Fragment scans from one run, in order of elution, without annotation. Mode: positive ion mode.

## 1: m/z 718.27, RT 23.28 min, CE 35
strong (>30%): 700.28 515.39 429.23
medium (5-30%): 701.40 682.45 673.46 616.76 608.05 569.32 312.18

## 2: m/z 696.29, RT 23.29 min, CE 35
strong (>30%): 679.46 662.37 472.76
medium (5-30%): 678.27 532.23 494.18 476.17 398.33 388.98

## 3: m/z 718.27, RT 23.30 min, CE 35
strong (>30%): 701.41 700.38 515.36 429.21
medium (5-30%): 673.49 607.84 569.48 312.24 226.07
weak (<5%): 572.20

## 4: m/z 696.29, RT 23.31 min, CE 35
strong (>30%): 679.18
medium (5-30%): 604.41 493.80 476.02 475.26 459.02
weak (<5%): 533.00 452.54 364.51

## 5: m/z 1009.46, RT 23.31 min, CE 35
strong (>30%): 991.49 788.41 711.54 603.42
medium (5-30%): 806.51 770.29 752.44 735.28 693.40 489.40

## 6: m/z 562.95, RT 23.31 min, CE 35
strong (>30%): 544.32 472.25
medium (5-30%): 545.25 541.00 490.34 489.23 473.30 461.38 348.04 342.19

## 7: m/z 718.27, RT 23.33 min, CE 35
strong (>30%): 701.40 700.53 515.30 429.33
medium (5-30%): 699.57 673.25 607.83 572.46 312.23 244.07

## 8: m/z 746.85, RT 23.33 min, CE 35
strong (>30%): 645.48 636.42 627.41 618.40 597.73 522.95
medium (5-30%): 729.64 646.20 619.12 576.45

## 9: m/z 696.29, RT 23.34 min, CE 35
strong (>30%): 679.34
medium (5-30%): 613.87 551.36 532.27 516.34 511.28 494.45 493.27 483.49 458.35

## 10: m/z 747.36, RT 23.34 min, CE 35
strong (>30%): 645.54 636.46 627.41 618.53 598.47 522.88
medium (5-30%): 729.37 597.83 567.60 523.52

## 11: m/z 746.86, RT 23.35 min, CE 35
strong (>30%): 645.49 636.36 627.35 618.33 597.83 588.50 522.89
medium (5-30%): 729.21 609.50 543.33

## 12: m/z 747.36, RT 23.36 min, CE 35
strong (>30%): 645.34 636.57 627.50 618.56 597.88 523.48 522.82
medium (5-30%): 729.50 646.04 589.10

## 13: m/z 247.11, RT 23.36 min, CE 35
strong (>30%): 228.98 201.08 187.08 150.05
medium (5-30%): 229.98 199.07 188.07 175.10 148.08 116.07

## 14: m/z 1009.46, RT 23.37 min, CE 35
strong (>30%): 991.55 788.60 603.41
medium (5-30%): 902.64 889.33 877.40 806.87 681.53 657.01 506.58

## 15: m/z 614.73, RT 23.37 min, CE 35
strong (>30%): 598.52 597.43 550.32 500.27 482.32 449.12 437.30
medium (5-30%): 466.91 336.15 263.12

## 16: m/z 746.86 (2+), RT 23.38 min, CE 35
strong (>30%): 1044.57
medium (5-30%): 1289.72 1271.62 729.08 645.48 636.45 627.43 618.49 597.84 522.85

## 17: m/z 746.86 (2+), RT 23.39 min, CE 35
strong (>30%): 1044.56 627.61 597.94
medium (5-30%): 1272.68 1045.54 646.03 645.38 636.86 618.88 522.99

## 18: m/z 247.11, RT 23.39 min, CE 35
strong (>30%): 230.14 228.94 201.06 199.09 153.09 149.95
medium (5-30%): 212.16 187.25 186.19 129.91

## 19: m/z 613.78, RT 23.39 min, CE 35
strong (>30%): 583.67 565.01 515.30 509.27 486.61 448.31 411.40 338.45
medium (5-30%): 425.33 335.23

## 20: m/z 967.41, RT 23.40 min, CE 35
strong (>30%): 949.49 948.55 904.59 711.12 654.98 592.34 561.13 384.19 382.96 322.60

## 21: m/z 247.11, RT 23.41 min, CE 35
strong (>30%): 229.21 201.04 150.06
medium (5-30%): 230.07 213.14 199.26 187.12 175.27 152.91 148.08

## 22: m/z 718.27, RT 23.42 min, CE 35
strong (>30%): 701.34 700.39 515.26 429.29
medium (5-30%): 709.51 702.39 673.39 516.31 430.34 312.06

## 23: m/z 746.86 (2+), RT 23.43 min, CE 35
strong (>30%): 1272.41 1046.67 1045.56 1044.53 645.76 636.76 627.99 597.99 523.25
medium (5-30%): 619.16

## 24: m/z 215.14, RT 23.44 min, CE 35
strong (>30%): 115.92

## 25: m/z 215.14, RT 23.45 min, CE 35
strong (>30%): 199.08 171.10 72.02
medium (5-30%): 208.10 154.00 130.11 117.97 117.19 116.09
weak (<5%): 189.07

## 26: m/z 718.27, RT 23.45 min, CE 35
strong (>30%): 701.41 700.37 515.31 429.26
medium (5-30%): 702.49 673.35 516.34 430.43 312.25 226.22

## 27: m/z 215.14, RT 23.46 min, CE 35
strong (>30%): 115.91

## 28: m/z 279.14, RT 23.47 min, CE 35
strong (>30%): 147.09 128.98
medium (5-30%): 262.06 261.18 216.07 204.85 150.03 132.94 129.92 83.91

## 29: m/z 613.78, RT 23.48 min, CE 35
strong (>30%): 596.52 569.09 550.13 542.39 528.02 448.45 410.31 409.35 315.26 274.16

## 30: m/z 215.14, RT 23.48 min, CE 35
strong (>30%): 199.05 171.09 118.02 71.92
medium (5-30%): 208.24 188.78 173.07 153.96 117.05 115.95

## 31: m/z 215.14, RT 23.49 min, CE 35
strong (>30%): 115.89

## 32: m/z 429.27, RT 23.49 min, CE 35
strong (>30%): 215.09
medium (5-30%): 420.97 393.20 373.39 268.47 245.23 229.20
weak (<5%): 244.25

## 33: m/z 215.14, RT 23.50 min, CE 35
strong (>30%): 199.09 171.16 117.89 71.99
medium (5-30%): 207.96 182.17 153.89 103.93
weak (<5%): 82.28

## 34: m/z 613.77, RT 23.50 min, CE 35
strong (>30%): 595.39 550.33 541.14 507.27 496.33 467.19 449.23 425.10 330.24
medium (5-30%): 283.28

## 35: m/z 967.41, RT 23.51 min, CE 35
strong (>30%): 949.23 820.17 802.02 728.45 709.40 671.05 622.33
medium (5-30%): 948.47 668.97 489.32

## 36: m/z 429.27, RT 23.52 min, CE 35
strong (>30%): 215.07
medium (5-30%): 420.98 411.55 310.90 300.39 283.30 245.18
weak (<5%): 422.95

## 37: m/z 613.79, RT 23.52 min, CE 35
strong (>30%): 604.66 584.34 550.40 542.33 448.15 447.34
medium (5-30%): 543.56 448.98 445.12 348.14

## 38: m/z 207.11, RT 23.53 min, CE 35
strong (>30%): 188.98 178.96 151.07 133.03
medium (5-30%): 189.73 178.36 164.25 160.99 145.00 104.08

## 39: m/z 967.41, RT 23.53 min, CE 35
strong (>30%): 949.44 948.58 822.03 802.27 753.66 728.35 562.43 561.48 533.36 372.92

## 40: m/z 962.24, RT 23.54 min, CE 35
strong (>30%): 900.58 863.57 822.97 746.11 719.69
medium (5-30%): 944.97 925.92 780.80 763.75 567.68

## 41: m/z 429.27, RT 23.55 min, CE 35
strong (>30%): 215.14
medium (5-30%): 411.21 368.27 298.03 245.66 244.21
weak (<5%): 375.36 348.53 322.79

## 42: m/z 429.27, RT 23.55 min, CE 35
strong (>30%): 422.34 385.14 215.00
medium (5-30%): 414.03 413.32 390.23 386.45 322.00 217.20 216.12

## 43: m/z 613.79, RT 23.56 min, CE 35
strong (>30%): 595.14 495.45 482.13 481.46 480.19 449.23 448.34 410.37 370.23
medium (5-30%): 462.49

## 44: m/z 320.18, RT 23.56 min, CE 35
strong (>30%): 302.25 200.97
medium (5-30%): 173.05

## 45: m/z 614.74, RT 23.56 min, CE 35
strong (>30%): 598.33 597.52 500.33 454.26
medium (5-30%): 556.41 545.35 524.51 499.22 323.45 276.87

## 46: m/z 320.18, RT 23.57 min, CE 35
strong (>30%): 302.23 200.96
medium (5-30%): 173.03

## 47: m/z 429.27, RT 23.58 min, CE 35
strong (>30%): 215.16
medium (5-30%): 422.51 414.36 396.12 387.37 385.05 307.41 285.12 284.05 245.16

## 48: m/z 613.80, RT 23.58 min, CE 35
strong (>30%): 586.60 573.13 550.27 481.73 468.31 448.92 448.13
medium (5-30%): 601.88 501.55 279.22

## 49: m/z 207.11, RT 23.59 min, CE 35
strong (>30%): 178.94 151.07 132.51 88.76
medium (5-30%): 189.29 160.85 145.09 133.11 103.96 62.88

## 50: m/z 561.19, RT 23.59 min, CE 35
strong (>30%): 543.21 489.34 471.17
medium (5-30%): 472.23 453.17 358.18 268.10
weak (<5%): 340.17 244.15

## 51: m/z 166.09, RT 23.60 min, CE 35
strong (>30%): 119.94
medium (5-30%): 148.95

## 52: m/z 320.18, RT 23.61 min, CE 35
strong (>30%): 302.25 201.03
medium (5-30%): 173.11

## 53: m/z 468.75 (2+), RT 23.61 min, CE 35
strong (>30%): 564.40 460.18 395.30 373.31
medium (5-30%): 671.51 565.44 547.49 451.53 395.93 386.90

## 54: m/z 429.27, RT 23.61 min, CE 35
strong (>30%): 215.06
medium (5-30%): 422.61 413.04 403.20 385.35 316.21 217.19
weak (<5%): 244.07 222.06 216.12

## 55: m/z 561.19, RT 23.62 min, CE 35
strong (>30%): 543.32 489.36 471.34
medium (5-30%): 517.02 472.31 455.45 453.27 358.30 340.36 268.13

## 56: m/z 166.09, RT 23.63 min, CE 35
strong (>30%): 119.91
medium (5-30%): 148.88

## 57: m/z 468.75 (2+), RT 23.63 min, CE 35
strong (>30%): 564.38 460.18 395.24 373.26
medium (5-30%): 671.32 565.52 547.46 451.46 386.88 374.35

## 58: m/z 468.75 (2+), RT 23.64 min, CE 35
strong (>30%): 565.43 564.42 460.50 395.46 373.20
medium (5-30%): 671.36 547.38 459.88 386.73 374.19

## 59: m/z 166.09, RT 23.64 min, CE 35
strong (>30%): 121.05
medium (5-30%): 150.01 119.98

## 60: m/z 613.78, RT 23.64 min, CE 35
strong (>30%): 573.50 550.09 499.36 411.34 410.17 399.28 353.55
medium (5-30%): 596.53 577.24 522.57

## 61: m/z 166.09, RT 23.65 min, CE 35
strong (>30%): 120.04
medium (5-30%): 148.95

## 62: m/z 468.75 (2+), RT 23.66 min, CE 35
strong (>30%): 564.44 460.53 395.46 373.24
medium (5-30%): 565.49 547.42 459.87 451.49 394.47 386.76

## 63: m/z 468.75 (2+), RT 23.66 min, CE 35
strong (>30%): 564.43 460.22 395.38 386.74 373.19
medium (5-30%): 671.36 565.53 547.47 461.03 374.30

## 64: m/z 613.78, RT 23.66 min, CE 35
strong (>30%): 595.36 570.58 539.38 530.98 498.17 470.57 465.37 449.36 448.14 312.10

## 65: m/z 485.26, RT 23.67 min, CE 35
strong (>30%): 467.75 370.15 369.16 351.29 320.36 319.06 301.76
medium (5-30%): 472.98 450.19 432.32

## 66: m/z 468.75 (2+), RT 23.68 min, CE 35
strong (>30%): 564.41 460.22 395.42 373.23
medium (5-30%): 671.35 565.41 547.42 461.00 386.83 374.30

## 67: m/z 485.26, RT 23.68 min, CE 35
strong (>30%): 356.35 352.30 320.30 319.59 302.05 173.29
medium (5-30%): 340.10 304.42 258.12 124.23

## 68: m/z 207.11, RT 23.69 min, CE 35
strong (>30%): 178.76 151.11 132.93
medium (5-30%): 189.00 178.07 165.05 147.09 145.00 99.16 88.94

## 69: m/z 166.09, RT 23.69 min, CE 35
strong (>30%): 120.97
medium (5-30%): 150.00 120.07

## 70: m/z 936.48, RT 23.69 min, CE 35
strong (>30%): 918.53 808.61 564.45 547.42 546.43 436.43 373.25
medium (5-30%): 919.69 789.57 529.55

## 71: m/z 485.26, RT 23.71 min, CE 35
strong (>30%): 370.31 369.18 320.24
medium (5-30%): 475.35 466.96 319.05 302.14 269.14 258.22 240.04

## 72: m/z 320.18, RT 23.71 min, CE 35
strong (>30%): 303.20 202.03 200.98
medium (5-30%): 312.84 174.15
weak (<5%): 173.10

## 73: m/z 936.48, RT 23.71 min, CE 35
strong (>30%): 808.53 564.40 547.48 546.55 373.36
medium (5-30%): 919.57 918.54 789.43 565.01 436.35

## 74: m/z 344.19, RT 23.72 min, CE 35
strong (>30%): 247.21 229.14
medium (5-30%): 255.14 187.10
weak (<5%): 285.35

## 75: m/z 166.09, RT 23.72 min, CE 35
strong (>30%): 120.96
medium (5-30%): 149.98 120.04

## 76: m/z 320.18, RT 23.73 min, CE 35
strong (>30%): 303.20 201.98 200.96
medium (5-30%): 312.77 174.09 173.10

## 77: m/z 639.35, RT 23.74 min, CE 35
strong (>30%): 320.22
medium (5-30%): 621.39 603.26 474.05 302.04 284.00 201.14
weak (<5%): 628.60 361.24 329.33

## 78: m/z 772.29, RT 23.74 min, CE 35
strong (>30%): 754.32 753.53 479.10
medium (5-30%): 558.38 514.62 513.94 497.19 467.40 384.55 275.96

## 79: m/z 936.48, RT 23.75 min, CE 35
strong (>30%): 919.64 918.48 808.38 564.49 547.38 546.49
medium (5-30%): 789.54 529.52 436.27 373.32

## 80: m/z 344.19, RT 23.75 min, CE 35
strong (>30%): 247.19 229.13
medium (5-30%): 187.10
weak (<5%): 255.02

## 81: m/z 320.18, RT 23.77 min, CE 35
strong (>30%): 303.20 201.97 201.06
medium (5-30%): 312.76 173.99 173.14

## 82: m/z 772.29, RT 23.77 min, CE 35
strong (>30%): 754.24 479.09
medium (5-30%): 755.70 753.43 726.82 659.65 497.11 276.24
weak (<5%): 720.48 513.60

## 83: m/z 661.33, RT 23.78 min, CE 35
strong (>30%): 342.17

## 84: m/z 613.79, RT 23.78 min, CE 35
strong (>30%): 294.23
medium (5-30%): 570.01 563.97 550.31 542.52 541.83 514.93 431.08 410.41 399.41

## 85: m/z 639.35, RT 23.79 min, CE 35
strong (>30%): 320.10
medium (5-30%): 621.36 302.34 201.01
weak (<5%): 479.99

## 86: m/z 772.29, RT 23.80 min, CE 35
strong (>30%): 754.09 479.14 276.09
medium (5-30%): 754.91 737.48 736.36 691.89 497.33 496.64 293.99

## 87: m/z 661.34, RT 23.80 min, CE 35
strong (>30%): 342.21

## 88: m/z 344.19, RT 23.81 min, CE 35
strong (>30%): 247.12 229.13
medium (5-30%): 187.09
weak (<5%): 255.26

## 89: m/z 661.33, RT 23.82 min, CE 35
strong (>30%): 342.21

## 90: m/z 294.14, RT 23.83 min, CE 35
strong (>30%): 277.13
medium (5-30%): 276.13 259.09 146.97
weak (<5%): 129.97 119.97

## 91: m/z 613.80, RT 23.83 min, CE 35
strong (>30%): 294.19
medium (5-30%): 597.45 595.36 569.49 531.67 531.02 468.35 448.06 431.25 386.16

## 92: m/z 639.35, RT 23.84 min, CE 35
strong (>30%): 321.24 320.13
medium (5-30%): 582.48 509.34 475.29 303.24 302.22 201.97 200.92
weak (<5%): 596.33

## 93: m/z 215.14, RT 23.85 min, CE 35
strong (>30%): 115.94

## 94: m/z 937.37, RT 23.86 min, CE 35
strong (>30%): 808.48 565.52 564.39 436.32
medium (5-30%): 818.70 809.69 792.25 547.79 520.37 320.79

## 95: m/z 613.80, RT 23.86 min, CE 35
strong (>30%): 294.19
medium (5-30%): 521.85 509.39
weak (<5%): 447.37 381.19

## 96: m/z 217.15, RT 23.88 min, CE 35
strong (>30%): 198.97 171.09 117.99 71.98
medium (5-30%): 188.78 185.02

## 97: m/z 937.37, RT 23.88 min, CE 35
strong (>30%): 857.36 808.54 774.82 672.32 564.49
medium (5-30%): 790.59 789.53 773.82 565.20 547.43

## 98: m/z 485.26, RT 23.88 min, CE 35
strong (>30%): 468.43 455.96 442.38 440.23 358.64 321.29 320.04 301.32 201.00
medium (5-30%): 302.12

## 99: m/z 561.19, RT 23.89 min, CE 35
strong (>30%): 543.22 489.31 471.23
medium (5-30%): 517.22 516.13 501.30 358.28 340.28 335.36 334.23

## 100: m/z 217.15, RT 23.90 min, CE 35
strong (>30%): 199.02 171.06 71.92
medium (5-30%): 188.77 185.09 118.10 117.46

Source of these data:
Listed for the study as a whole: food metagenome, blank sample
Acquired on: LTQ-FT (Thermo Fisher Scientific)
Sample: organism: food metagenome; food: Cheese (Parmesan)
Data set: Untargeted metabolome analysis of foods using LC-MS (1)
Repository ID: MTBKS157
